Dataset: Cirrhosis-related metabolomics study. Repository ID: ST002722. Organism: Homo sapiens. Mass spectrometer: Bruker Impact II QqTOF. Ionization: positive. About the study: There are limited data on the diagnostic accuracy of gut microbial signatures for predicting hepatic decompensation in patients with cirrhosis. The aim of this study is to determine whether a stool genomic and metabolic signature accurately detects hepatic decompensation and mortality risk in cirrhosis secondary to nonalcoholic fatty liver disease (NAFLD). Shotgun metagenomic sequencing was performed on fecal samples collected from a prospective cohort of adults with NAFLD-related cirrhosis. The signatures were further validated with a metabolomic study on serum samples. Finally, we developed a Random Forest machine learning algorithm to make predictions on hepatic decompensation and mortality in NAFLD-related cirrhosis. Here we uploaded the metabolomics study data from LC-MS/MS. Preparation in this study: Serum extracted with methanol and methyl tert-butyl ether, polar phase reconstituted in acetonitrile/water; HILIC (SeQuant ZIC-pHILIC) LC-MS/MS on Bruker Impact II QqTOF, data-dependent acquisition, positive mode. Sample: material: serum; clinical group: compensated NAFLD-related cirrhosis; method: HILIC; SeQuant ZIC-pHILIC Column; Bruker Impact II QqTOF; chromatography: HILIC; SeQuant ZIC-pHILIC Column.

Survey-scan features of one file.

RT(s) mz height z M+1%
7 347.202 6.3e2 - -
12 166.102 7.6e2 - -
12 146.086 6.5e2 - -
12 296.123 5.8e2 - -
12 340.041 6.5e2 - -
14 251.995 5.9e2 - -
14 171.145 5.3e2 - -
17 155.112 4.4e2 - -
18 117.096 5.3e2 - -
20 376.349 7.1e2 - -
20 297.250 5.5e2 - -
20 211.175 6.6e2 - -
20 199.176 6.0e2 - -
20 419.326 5.7e2 - -
20 241.223 4.6e2 - -
22 269.220 6.1e2 - -
22 403.104 4.8e2 - -
23 239.155 5.4e2 - -
23 391.293 5.7e2 - -
23 123.086 5.3e2 - -
24 368.074 6.2e2 - -
24 128.087 6.1e2 - -
24 115.091 5.0e2 - -
24 426.220 4.1e2 - -
25 171.143 4.1e2 - -
30 89.063 7.5e2 - -
30 269.255 7.0e2 - -
31 364.054 4.4e2 - -
33 420.336 6.8e2 - -
33 378.097 4.7e2 - -
33 119.092 7.8e2 - -
33 89.075 5.3e2 - -
33 163.140 4.5e2 - -
35 210.093 7.9e2 - -
35 166.102 4.6e2 - -
36 339.352 6.7e2 - -
36 213.192 6.3e2 - -
36 251.191 6.0e2 - -
36 305.194 5.4e2 - -
38 73.068 5.2e2 - -
39 168.075 5.9e2 - -
39 153.071 5.9e2 - -
39 115.075 8.6e2 - -
39 340.044 7.3e2 - -
41 255.240 7.1e2 - -
41 345.213 5.6e2 - -
41 368.076 5.7e2 - -
41 269.219 4.2e2 - -
43 163.139 7.0e2 - -
43 181.078 6.0e2 - -
43 663.471 8.3e2 - -
43 244.196 5.5e2 - -
43 561.320 5.2e2 - -
43 403.101 5.1e2 - -
43 152.087 4.9e2 - -
45 329.219 6.8e2 - -
46 132.126 5.1e2 - -
46 297.249 4.5e2 - -
48 347.204 1.1e3 - -
49 159.070 6.5e2 - -
49 199.175 4.9e2 - -
50 109.080 6.3e2 - -
50 391.293 5.0e2 - -
50 73.069 6.8e2 - -
51 240.060 7.4e2 - -
51 141.119 4.8e2 - -
52 152.087 6.4e2 - -
52 621.403 5.2e2 - -
52 227.180 4.7e2 - -
53 239.155 5.5e2 - -
53 345.209 5.2e2 - -
56 382.088 5.6e2 - -
56 364.055 4.6e2 - -
56 360.327 4.6e2 - -
58 420.339 7.4e2 - -
58 403.101 5.5e2 - -
58 168.076 6.0e2 - -
58 166.104 5.4e2 - -
59 368.074 6.1e2 - -
59 102.132 5.5e2 - -
60 347.202 9.6e2 - -
60 297.250 6.2e2 - -
60 348.317 4.1e2 - -
60 682.493 3.9e2 - -
60 210.094 7.6e2 - -
62 345.214 7.6e2 - -
62 171.108 6.6e2 - -
62 378.096 5.9e2 - -
62 283.270 7.0e2 - -
62 229.205 5.0e2 - -
63 305.192 6.6e2 - -
63 181.078 6.0e2 - -
63 126.061 5.5e2 - -
63 335.158 4.3e2 - -
64 128.087 5.9e2 - -
64 115.091 5.5e2 - -
64 153.072 5.1e2 - -
64 171.144 4.9e2 - -
64 251.192 4.3e2 - -
64 119.092 6.6e2 - -
64 89.075 6.2e2 - -
64 419.324 5.0e2 - -
67 89.064 6.2e2 - -
67 144.987 3.8e2 - -
67 205.092 1.0e3 - -
67 269.254 4.4e2 - -
67 376.349 7.2e2 - -
67 123.060 6.1e2 - -
67 339.353 6.0e2 - -
67 159.072 5.8e2 - -
67 682.496 5.4e2 - -
69 128.076 8.8e2 - -
69 332.295 3.4e2 - -
71 211.176 4.7e2 - -
71 725.289 2.1e3 - -
71 663.464 1.5e3 1 46
71 592.385 1.1e3 - -
76 287.099 1.9e3 - -
76 463.294 1.7e3 - -
76 481.307 1.4e3 - -
76 412.188 1.2e3 - -
78 330.218 1.7e3 - -
78 344.234 1.6e3 - -
78 456.104 9.0e2 - -
79 439.078 9.9e2 - -
79 440.109 9.7e2 - -
79 299.244 7.1e2 - -
79 498.333 7.0e2 - -
81 754.375 2.1e3 1 55
81 513.295 8.9e2 - -
81 511.279 6.7e2 - -
81 253.201 6.6e2 - -
83 772.406 1.0e3 2 48
83 380.124 9.3e2 - -
83 386.208 7.8e2 - -
83 676.439 7.7e2 - -
83 771.403 6.5e2 - -
84 579.810 6.5e2 - -
84 658.420 6.5e2 - -
86 758.402 2.0e3 1 40
86 788.435 5.2e2 - -
86 388.224 2.1e3 - -
86 354.108 1.4e3 - -
86 528.344 8.1e2 - -
86 778.920 7.3e2 - -
86 273.227 5.0e2 - -
88 283.250 1.2e3 - -
88 688.474 6.4e2 - -
88 779.927 5.9e2 - -
89 298.282 1.7e3 - -
89 602.416 1.3e3 1 49
89 301.259 1.2e3 - -
89 290.254 1.1e3 - -
89 388.261 6.6e2 - -
89 600.401 6.5e2 - -
89 249.096 4.7e2 - -
89 251.191 4.6e2 - -
89 102.133 4.5e2 - -
90 396.250 1.1e3 - -
90 420.337 4.2e2 - -
91 780.535 1.0e3 1 48
91 114.096 6.1e2 - -
91 556.379 5.8e2 - -
93 593.266 1.6e3 - -
96 90.059 7.0e2 - -
98 413.096 6.3e2 - -
99 145.139 4.5e2 - -
101 940.733 2.6e3 2 82
101 838.714 1.7e3 - -
101 735.687 1.3e3 2 88
104 616.140 1.7e3 - -
104 821.182 1.3e3 1 57
104 526.274 8.7e2 - -
113 606.433 2.2e3 - -
113 550.916 2.0e3 - -
119 549.063 2.5e3 - -
122 931.644 2.6e3 - -
122 723.848 2.6e3 - -
122 689.824 2.5e3 - -
122 910.134 2.4e3 2 155
125 661.800 2.6e3 - -
125 868.602 2.6e3 - -
125 839.587 2.4e3 - -
128 840.589 2.5e3 - -
128 889.625 2.3e3 - -
128 744.190 2.3e3 3 182
128 696.998 2.2e3 - -
128 443.317 2.2e3 - -
128 855.600 2.2e3 - -
131 796.556 2.6e3 - -
131 842.601 2.3e3 - -
131 529.347 2.3e3 - -
131 841.592 2.3e3 - -
134 807.235 2.4e3 - -
134 725.512 2.4e3 - -
134 861.608 2.2e3 - -
134 821.085 2.1e3 - -
137 539.440 2.4e3 - -
137 755.788 2.1e3 - -
137 730.020 2.0e3 - -
137 799.318 1.8e3 - -
140 97.105 2.6e3 - -
140 744.779 2.0e3 - -
140 465.366 1.9e3 - -
140 766.794 1.8e3 - -
140 759.291 1.8e3 - -
140 777.308 1.8e3 - -
143 716.505 2.6e3 - -
143 806.326 2.3e3 - -
143 795.817 2.1e3 - -
143 784.809 2.0e3 - -
143 780.809 1.9e3 2 87
143 763.295 1.8e3 - -
143 754.138 1.8e3 - -
143 592.402 1.8e3 - -
146 745.528 2.5e3 - -
146 384.268 2.3e3 - -
146 117.096 2.3e3 - -
146 547.227 2.2e3 - -
146 726.766 2.0e3 - -
146 788.311 1.9e3 - -
146 752.283 1.9e3 - -
146 752.032 1.8e3 - -
146 810.326 1.8e3 2 69
146 718.916 1.8e3 - -
146 753.940 1.7e3 - -
146 872.121 1.6e3 - -
148 211.139 2.3e3 - -
148 672.479 2.2e3 - -
148 756.942 1.9e3 - -
148 716.113 1.9e3 - -
148 739.332 1.9e3 - -
148 730.723 1.8e3 - -
148 723.012 1.8e3 - -
148 751.138 1.8e3 - -
148 768.746 1.7e3 - -
148 710.111 1.6e3 - -
148 865.112 1.5e3 - -
148 701.302 1.5e3 - -
148 715.913 1.5e3 - -
148 847.098 1.4e3 - -
148 716.314 1.4e3 - -
148 774.155 1.4e3 - -
151 678.440 2.0e3 - -
151 172.139 1.9e3 - -
151 724.920 1.7e3 - -
151 814.328 1.7e3 - -
151 736.332 1.6e3 - -
151 742.132 1.6e3 - -
151 756.743 1.5e3 - -
151 739.128 1.4e3 - -
154 750.939 1.7e3 - -
157 103.080 2.2e3 - -
157 137.101 2.0e3 - -
157 576.368 1.8e3 - -
157 768.351 1.5e3 - -
157 727.922 1.4e3 - -
160 198.155 2.5e3 - -
160 315.142 2.4e3 - -
160 405.221 2.3e3 - -
160 443.156 2.0e3 - -
160 766.544 2.0e3 - -
160 762.744 1.8e3 - -
160 800.563 1.6e3 - -
160 213.156 1.4e3 - -
163 713.311 1.7e3 - -
163 727.721 1.6e3 - -
163 777.149 1.4e3 - -
163 872.370 1.2e3 - -
163 669.280 1.2e3 - -
163 684.090 1.2e3 - -
163 710.305 1.2e3 - -
166 342.220 2.3e3 - -
166 97.069 2.1e3 - -
166 750.735 1.4e3 - -
166 704.106 1.2e3 - -
166 850.351 1.2e3 2 91
166 682.489 1.1e3 - -
166 655.440 1.1e3 - -
169 125.065 2.3e3 - -
169 281.167 1.9e3 - -
169 81.074 1.7e3 - -
169 392.098 1.6e3 - -
169 79.058 1.5e3 - -
169 794.766 1.3e3 - -
169 799.817 1.1e3 - -
172 253.151 2.3e3 - -
172 135.107 2.0e3 - -
172 756.034 1.6e3 - -
172 133.070 1.6e3 - -
172 832.342 1.3e3 - -
172 715.716 1.2e3 - -
172 722.316 1.2e3 - -
172 894.629 1.1e3 - -
175 185.087 2.4e3 - -
175 185.123 1.6e3 - -
175 760.143 1.6e3 - -
175 846.600 1.5e3 - -
175 785.960 1.4e3 - -
175 786.361 1.3e3 - -
175 446.269 1.1e3 - -
178 177.117 2.2e3 - -
178 107.075 2.0e3 - -
178 402.241 1.5e3 - -
178 684.488 1.3e3 - -
178 739.928 1.2e3 - -
178 769.149 1.1e3 - -
178 879.875 9.9e2 - -
178 868.369 8.0e2 - -
181 201.166 2.3e3 - -
181 459.268 1.5e3 - -
181 727.324 1.1e3 - -
181 739.132 1.1e3 - -
181 872.121 8.9e2 - -
184 127.080 2.2e3 - -
184 707.109 1.5e3 - -
184 663.474 1.4e3 - -
184 742.729 1.4e3 - -
184 111.049 1.3e3 - -
184 760.546 1.2e3 - -
184 109.069 1.2e3 - -
184 853.575 1.1e3 - -
184 897.888 8.9e2 - -
184 661.470 8.5e2 - -
187 713.514 2.2e3 - -
187 130.091 1.5e3 - -
187 854.109 9.6e2 - -
190 192.112 2.3e3 - -
190 128.112 1.8e3 - -
190 649.262 1.6e3 - -
190 710.309 1.2e3 - -
190 698.897 1.0e3 - -
190 875.877 9.9e2 - -
190 113.065 9.4e2 - -
190 502.341 9.4e2 - -
190 809.973 8.2e2 - -
193 280.183 2.5e3 - -
193 225.119 2.4e3 - -
193 777.158 1.4e3 - -
193 701.308 9.5e2 - -
193 316.141 9.1e2 - -
193 724.009 8.5e2 - -
193 785.969 8.1e2 - -
193 847.099 7.9e2 - -
196 739.728 1.4e3 - -
196 854.595 1.4e3 - -
196 247.158 1.2e3 - -
196 704.309 1.1e3 - -
196 797.561 1.0e3 - -
199 854.586 1.5e3 - -
199 852.580 1.3e3 - -
199 246.086 1.1e3 - -
199 501.341 1.1e3 - -
199 387.211 1.1e3 - -
199 751.733 1.0e3 - -
199 836.193 9.6e2 - -
199 706.506 8.0e2 - -
199 807.073 8.0e2 - -
199 745.927 7.8e2 - -
199 734.128 7.4e2 - -
202 410.334 1.2e3 - -
202 705.489 1.2e3 - -
202 836.595 1.1e3 - -
202 821.391 1.0e3 - -
202 753.031 9.7e2 - -
202 719.308 9.5e2 - -
202 768.150 8.8e2 - -
204 806.376 1.3e3 - -
204 844.802 1.2e3 - -
204 472.189 1.1e3 - -
204 853.405 1.0e3 - -
204 728.688 9.6e2 - -
204 401.226 9.2e2 - -
204 361.230 8.9e2 - -
204 742.932 8.5e2 - -
204 744.940 8.5e2 - -
204 773.547 8.3e2 - -
204 857.608 7.4e2 - -
208 143.124 1.5e3 - -
208 919.651 8.3e2 - -
211 923.655 1.2e3 - -
211 795.571 1.1e3 - -
214 155.112 1.1e3 - -
214 912.646 7.3e2 - -
216 908.633 1.3e3 - -
216 122.086 1.0e3 - -
216 125.101 9.6e2 - -
219 448.314 1.7e3 - -
219 633.264 1.6e3 - -
219 756.529 1.2e3 - -
219 86.101 1.1e3 - -
219 718.913 1.1e3 - -
222 122.101 1.5e3 - -
222 250.995 1.1e3 - -
222 111.059 1.0e3 - -
222 762.348 1.0e3 - -
222 801.572 9.9e2 - -
225 759.944 1.8e3 - -
225 141.060 1.6e3 - -
225 786.163 1.5e3 - -
